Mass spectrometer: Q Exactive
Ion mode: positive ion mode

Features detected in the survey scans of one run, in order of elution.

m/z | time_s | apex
375.120 | 215 | 6.2e4
465.152 | 215 | 6.0e4
123.100 | 215 | 5.7e4
213.087 | 216 | 1.0e5
197.056 | 216 | 7.1e4
153.066 | 216 | 7.1e4
516.173 | 216 | 6.8e4
234.133 | 216 | 6.4e4
432.237 | 216 | 6.4e4
180.078 | 218 | 4.8e5
150.076 | 218 | 2.0e5
155.045 | 218 | 1.7e5
180.075 | 218 | 1.5e5
163.133 | 218 | 6.0e4
508.075 | 218 | 5.5e4
337.128 | 219 | 2.0e5
144.066 | 219 | 1.3e5
409.052 | 219 | 6.0e4
537.166 | 219 | 5.5e4
451.124 | 219 | 4.4e4
180.093 | 221 | 4.2e5
442.099 | 221 | 9.8e4
672.176 | 221 | 8.0e4
180.073 | 221 | 6.7e4
213.123 | 221 | 6.6e4
343.113 | 222 | 4.6e5
366.120 | 222 | 2.5e5
249.071 | 222 | 1.3e5
189.059 | 222 | 6.9e4
426.141 | 222 | 5.5e4
217.064 | 224 | 2.1e5
339.128 | 224 | 1.1e5
126.055 | 224 | 1.1e5
664.210 | 224 | 9.4e4
111.055 | 224 | 7.2e4
572.163 | 224 | 6.1e4
646.180 | 224 | 5.6e4
252.108 | 225 | 3.5e5
72.044 | 225 | 2.7e5
270.315 | 225 | 8.9e4
